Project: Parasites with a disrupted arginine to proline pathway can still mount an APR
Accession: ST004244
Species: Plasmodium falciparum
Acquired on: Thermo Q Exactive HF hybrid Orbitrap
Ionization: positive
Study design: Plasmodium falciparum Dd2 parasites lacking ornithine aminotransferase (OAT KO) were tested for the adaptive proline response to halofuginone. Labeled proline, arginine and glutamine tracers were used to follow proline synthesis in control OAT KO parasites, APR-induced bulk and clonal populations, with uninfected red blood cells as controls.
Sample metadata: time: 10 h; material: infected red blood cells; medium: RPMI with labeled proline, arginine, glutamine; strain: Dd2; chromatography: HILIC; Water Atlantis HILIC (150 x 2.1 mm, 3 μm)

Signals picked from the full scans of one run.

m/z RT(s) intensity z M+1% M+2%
282.029 123 5.0e5 - - -
133.065 123 4.1e5 - - -
338.092 123 1.1e6 1 10 -
501.988 123 9.0e5 - - -
266.000 123 6.2e5 - - -
284.294 123 5.6e5 1 22 -
446.216 123 3.1e6 1 26 5
429.190 123 2.9e6 1 26 5
474.248 123 9.4e5 1 34 -
350.325 123 9.2e5 - - -
223.976 123 8.3e5 - - -
354.336 123 6.8e5 1 22 -
333.299 123 5.9e5 1 19 -
224.091 123 5.8e5 1 17 -
256.117 124 8.8e5 1 12 -
718.616 124 5.4e5 1 27 -
249.205 124 1.0e6 1 16 -
336.310 124 1.1e6 1 21 -
352.320 124 1.0e6 1 27 -
228.232 124 8.0e5 1 17 -
277.200 125 1.4e6 1 13 -
74.096 125 1.4e6 - - -
171.138 125 1.2e6 1 13 -
294.227 125 1.2e6 1 14 -
717.612 125 1.1e6 - - -
319.283 125 7.3e5 1 21 -
307.247 125 4.3e5 - - -
194.154 125 3.7e5 - - -
100.075 125 3.4e6 - - -
196.169 125 3.2e6 - - -
462.211 125 1.6e6 1 24 4
445.185 125 1.4e6 1 32 -
144.982 125 5.4e5 - - -
225.148 125 4.6e5 - - -
305.268 125 4.6e5 - - -
641.259 125 4.3e5 1 39 -
75.737 125 5.4e5 - - -
322.294 125 4.9e5 1 22 -
291.252 126 2.1e6 1 17 -
308.279 126 1.7e6 1 14 -
233.174 126 9.1e5 - - -
279.179 126 7.2e5 - - -
109.101 126 5.9e5 - - -
221.138 126 5.2e5 - - -
277.237 126 5.1e5 - - -
294.263 126 5.0e5 - - -
169.086 126 4.8e5 - - -
181.122 126 3.6e5 - - -
235.190 126 2.5e6 1 13 -
394.352 126 1.0e6 1 25 -
235.154 126 7.4e5 - - -
336.325 126 6.5e5 1 31 -
153.077 126 6.5e5 - - -
200.201 126 4.9e5 - - -
183.078 126 2.1e6 1 8 -
195.088 126 1.9e6 1 9 -
380.336 126 9.4e5 1 16 -
424.362 126 8.6e5 1 23 -
293.195 126 8.2e5 1 15 14
172.169 126 7.7e5 - - -
476.263 126 6.5e5 1 24 -
345.144 126 6.0e5 1 23 -
298.273 126 5.1e5 - - -
368.263 126 4.4e5 - - -
363.309 126 3.5e5 - - -
255.112 126 3.1e6 - - -
226.180 126 3.1e6 1 17 -
315.133 126 2.8e6 1 19 -
328.320 126 2.6e6 1 21 -
279.093 126 2.3e6 1 18 -
448.232 126 2.2e6 1 25 -
326.304 126 2.1e6 1 21 -
333.144 126 2.0e6 1 20 -
181.026 126 1.9e6 - - -
431.205 126 1.9e6 1 24 -
123.081 126 1.4e6 - - -
603.534 126 1.3e6 1 42 -
297.132 126 1.1e6 1 17 19
214.180 126 1.1e6 1 15 -
361.138 126 9.6e5 1 21 -
438.378 126 8.5e5 1 22 -
101.060 126 7.9e5 - - -
377.170 126 6.2e5 - - -
282.278 126 6.1e5 1 22 -
97.065 126 6.0e5 - - -
575.502 126 5.9e5 - - -
375.154 126 5.7e5 1 24 -
329.149 126 5.6e5 - - -
141.091 126 4.8e5 - - -
482.404 126 4.8e5 1 29 -
95.085 126 4.7e5 - - -
212.164 126 4.7e5 - - -
347.159 126 4.6e5 - - -
468.389 126 4.3e5 1 26 -
121.101 126 4.1e5 - - -
599.503 126 3.8e5 - - -
324.289 126 3.7e5 - - -
283.143 126 3.7e5 - - -
167.106 126 3.7e5 - - -
211.169 126 3.6e5 - - -
193.159 126 3.6e5 - - -
212.091 126 3.5e5 - - -
343.187 126 3.5e5 - - -
302.268 126 3.5e5 - - -
244.190 127 2.8e6 1 16 -
172.133 127 9.0e5 1 8 -
107.070 127 7.3e5 - - -
115.075 127 6.4e5 - - -
217.107 127 6.2e5 - - -
211.133 127 5.6e5 - - -
155.106 127 5.2e5 - - -
89.060 127 5.1e5 - - -
183.101 127 4.9e5 - - -
242.211 127 4.2e5 - - -
200.164 127 3.8e5 - - -
316.284 127 3.7e5 - - -
230.102 127 3.7e5 - - -
153.091 127 3.7e5 - - -
230.175 127 3.6e5 - - -
207.159 127 3.2e6 1 11 -
147.931 127 1.7e6 - - -
149.931 127 1.6e6 - - -
188.957 127 1.5e6 - - -
171.149 127 1.4e6 1 10 -
190.957 127 1.4e6 - - -
577.518 127 9.0e5 1 42 -
313.273 127 8.7e5 1 22 -
601.518 127 8.5e5 1 50 -
224.185 127 5.3e5 - - -
339.288 127 6.2e5 1 22 -
369.351 127 5.9e5 - - -
118.065 128 7.5e5 - - -
250.987 128 1.8e6 - - -
158.027 128 1.8e6 1 6 -
141.000 128 6.4e5 - - -
119.086 128 7.7e5 - - -
728.168 129 7.6e5 1 46 29
216.085 130 9.6e5 1 11 -
250.987 131 2.0e6 - - -
713.065 131 8.9e5 - - -
499.056 131 4.7e5 - - -
497.059 131 4.0e5 - - -
709.071 131 3.6e5 - - -
250.987 132 2.3e6 - - -
338.049 132 1.3e6 - - -
340.046 132 1.1e6 - - -
446.053 132 7.9e5 - - -
444.056 132 6.9e5 - - -
336.052 132 6.7e5 - - -
715.062 132 6.7e5 1 8 52
711.068 132 6.6e5 - - -
448.050 132 5.3e5 - - -
177.043 132 4.9e5 - - -
179.040 132 4.4e5 - - -
285.046 132 4.4e5 - - -
342.043 132 4.0e5 - - -
501.053 132 3.9e5 - - -
236.114 132 3.6e5 - - -
100.076 134 2.7e6 - - -
171.149 134 7.4e5 - - -
250.987 135 2.4e6 - - -
265.003 135 1.7e6 - - -
250.987 136 2.4e6 - - -
100.076 138 2.8e6 - - -
74.096 138 7.4e5 - - -
171.149 138 6.1e5 - - -
250.987 139 2.5e6 - - -
118.065 139 4.0e5 - - -
100.076 139 2.7e6 - - -
186.221 140 2.7e6 - - -
250.987 141 2.4e6 - - -
265.003 141 1.6e6 - - -
100.076 141 2.9e6 - - -
460.268 141 5.2e5 1 26 -
119.086 141 3.7e5 1 10 -
250.987 142 2.3e6 - - -
701.617 142 4.3e5 1 56 12
158.027 143 8.1e5 - - -
100.075 144 3.0e6 - - -
195.088 144 1.1e6 - - -
100.076 145 2.5e6 - - -
158.027 145 9.4e5 - - -
265.003 145 1.2e6 - - -
125.090 147 1.8e6 - - -
201.232 147 5.8e5 - - -
153.077 147 7.5e5 - - -
197.173 148 4.3e5 - - -
195.088 148 2.3e6 - - -
250.987 149 1.6e6 - - -
118.065 149 3.9e5 - - -
74.096 150 8.7e5 - - -
195.088 150 2.8e6 1 10 -
196.169 150 3.1e6 - - -
153.077 150 8.8e5 - - -
183.078 151 4.0e5 - - -
199.180 151 1.0e6 1 13 -
300.289 151 2.3e6 1 16 -
226.180 151 2.2e6 1 15 -
301.118 151 1.7e6 1 16 -
681.648 151 1.6e6 1 46 8
328.320 151 1.2e6 1 19 -
315.133 151 1.1e6 1 16 -
333.144 151 9.3e5 1 19 -
326.304 151 8.9e5 1 21 -
438.378 151 7.2e5 1 24 -
172.169 151 3.9e5 1 10 -
217.107 151 3.9e5 1 12 -
100.075 151 3.0e6 - - -
102.128 151 2.9e6 1 7 -
244.190 151 2.1e6 1 14 -
201.232 151 8.4e5 - - -
151.096 151 4.9e5 - - -
131.107 151 4.0e5 - - -
199.188 152 1.6e6 1 6 -
224.185 152 1.4e6 1 11 -
200.164 152 3.6e5 1 14 -
158.027 152 7.6e5 - - -
279.093 152 9.0e5 1 19 -
424.362 152 4.8e5 1 29 -
212.164 152 3.6e5 1 9 -
195.088 153 1.9e6 - - -
250.987 153 1.5e6 - - -
201.232 153 9.0e5 1 15 -
197.173 153 4.0e5 - - -
118.065 153 4.2e5 - - -
201.232 154 8.6e5 - - -
179.128 154 7.1e5 - - -
158.027 155 8.1e5 - - -
171.149 155 7.9e5 - - -
186.221 155 2.7e6 - - -
630.191 155 5.0e5 - - -
172.133 156 5.4e5 1 14 -
195.088 156 1.9e6 - - -
250.987 156 1.4e6 - - -
74.096 156 9.0e5 1 6 -
361.138 156 4.8e5 1 21 -
102.091 156 3.8e5 - - -
186.221 157 2.9e6 - - -
102.128 157 2.3e6 - - -
683.193 157 4.1e5 1 41 32
172.133 157 7.6e5 - - -
201.233 158 5.9e5 - - -
100.076 158 2.7e6 - - -
74.096 158 9.2e5 - - -
195.088 158 1.9e6 - - -
100.075 159 3.0e6 - - -
172.133 159 6.9e5 - - -
158.027 159 8.5e5 - - -
186.221 160 2.8e6 - - -
74.096 160 8.9e5 - - -
201.232 160 6.3e5 - - -
158.027 161 9.7e5 - - -
118.065 161 4.6e5 - - -
141.000 161 3.9e5 1 9 -
195.087 162 1.7e6 - - -
201.232 162 5.2e5 - - -
196.169 162 3.0e6 1 14 -
614.180 162 2.0e6 1 36 -
667.184 162 1.7e6 1 34 -
74.352 162 7.5e5 - - -
699.205 162 5.5e5 - - -
667.139 162 5.4e5 - - -
657.202 162 3.8e5 1 35 -
651.144 163 1.9e6 - - -
100.075 163 2.6e6 - - -
697.209 163 2.0e6 - - -
195.087 163 1.8e6 - - -
674.133 163 7.3e5 - - -
668.146 163 3.7e5 - - -
158.027 163 8.6e5 - - -
632.170 165 5.1e5 - - -
179.128 165 1.8e6 - - -
698.213 165 8.4e5 - - -
153.077 165 6.1e5 - - -
186.221 165 3.2e6 - - -
654.148 165 1.4e6 1 39 -
251.185 165 1.1e6 - - -
666.132 165 5.1e5 - - -
653.141 165 4.6e5 - - -
195.088 165 1.9e6 - - -
102.128 165 1.8e6 - - -
74.096 165 9.0e5 - - -
196.169 166 3.0e6 - - -
100.075 166 2.8e6 - - -
251.185 167 1.1e6 1 16 -
100.075 167 2.9e6 - - -
195.088 168 1.7e6 - - -
118.065 169 4.4e5 - - -
102.128 169 1.6e6 - - -
158.027 170 1.1e6 - - -
141.000 170 3.9e5 - - -
100.075 170 3.1e6 - - -
74.096 170 8.6e5 - - -
179.128 170 2.9e6 1 11 1
196.169 171 3.0e6 - - -
195.088 171 1.7e6 - - -
196.154 171 4.4e5 - - -
102.128 172 1.4e6 - - -
250.987 172 1.2e6 - - -
193.143 172 7.1e5 - - -
117.091 172 5.0e5 1 8 -
118.065 172 4.3e5 - - -
100.076 172 2.8e6 1 6 -
74.096 173 7.1e5 - - -
141.000 173 3.6e5 - - -
102.128 174 1.6e6 - - -
309.226 174 4.9e5 1 18 -
74.096 175 8.6e5 - - -
120.045 175 4.9e5 - - -
158.027 176 9.7e5 - - -
141.000 176 3.8e5 - - -
250.987 176 1.9e6 - - -
267.097 176 1.4e6 - - -
118.065 176 4.2e5 - - -
195.088 177 1.7e6 - - -
158.027 178 9.2e5 - - -
100.076 178 2.7e6 - - -
250.987 178 2.3e6 - - -
197.173 178 3.7e5 - - -
100.075 179 2.9e6 - - -
195.088 179 1.7e6 - - -
165.112 179 1.4e6 - - -
118.065 179 4.2e5 - - -
102.128 179 1.4e6 - - -
74.060 179 4.3e5 - - -
158.027 179 9.0e5 - - -
195.088 179 1.6e6 - - -
153.077 179 5.3e5 - - -
141.000 179 3.9e5 - - -
118.065 180 4.5e5 - - -
165.112 180 1.8e6 - - -
197.173 180 3.7e5 - - -
195.088 181 1.7e6 - - -
265.003 181 8.1e5 - - -
74.060 181 5.8e5 - - -
165.112 182 2.3e6 - - -
197.173 182 4.2e5 - - -
713.065 182 3.8e5 - - -
267.097 182 2.2e6 - - -
118.065 182 4.3e5 - - -
103.075 182 4.0e5 - - -
100.075 183 2.9e6 - - -
250.987 183 2.6e6 - - -
74.060 183 6.0e5 1 4 -
153.077 183 5.7e5 - - -
340.046 183 4.0e5 - - -
165.112 184 2.6e6 1 8 -
195.088 184 1.9e6 - - -
74.096 184 7.0e5 - - -
216.085 184 5.7e5 - - -
182.139 184 3.7e5 1 10 5
267.097 185 2.6e6 1 13 1
120.045 185 1.1e6 - - -
118.065 185 3.9e5 - - -
187.225 186 5.2e5 - - -
118.065 186 4.4e5 - - -
165.112 186 2.8e6 - - -
630.191 186 9.1e5 1 39 9
338.049 186 5.5e5 - - -
347.123 186 4.1e5 - - -
192.051 186 7.5e5 1 8 -
103.075 186 4.8e5 - - -
182.139 187 4.1e5 - - -
683.193 188 6.9e5 - - -
674.133 188 6.4e5 1 34 27
698.212 188 4.6e5 - - -
118.065 188 4.5e5 - - -
199.189 189 5.0e5 1 7 -
197.173 189 4.0e5 - - -
100.075 189 2.8e6 - - -
216.085 190 5.5e5 - - -
74.352 191 1.2e6 - - -
74.463 191 4.7e5 - - -
165.112 192 1.6e6 - - -
100.076 192 2.7e6 - - -
158.027 192 9.2e5 - - -
216.085 193 5.9e5 - - -
165.112 193 1.3e6 - - -
653.141 194 1.5e6 - - -
100.075 194 2.4e6 - - -
668.187 194 1.0e6 - - -
102.128 194 7.0e5 - - -
650.156 194 5.8e5 - - -
616.145 194 4.3e5 1 37 8
74.352 194 1.1e6 - - -
616.200 194 3.9e5 1 41 -
186.221 195 2.8e6 - - -
649.149 195 3.5e5 - - -
125.090 196 1.4e6 - - -
657.202 196 7.1e5 - - -
74.463 196 4.7e5 - - -
667.183 196 3.2e6 - - -
154.042 196 6.0e5 - - -
74.574 196 4.5e5 - - -
167.293 196 3.9e5 2 32 -
74.574 196 3.7e5 - - -
118.065 197 4.9e5 - - -
74.352 198 1.2e6 - - -
74.464 198 4.4e5 - - -
100.075 199 2.4e6 - - -
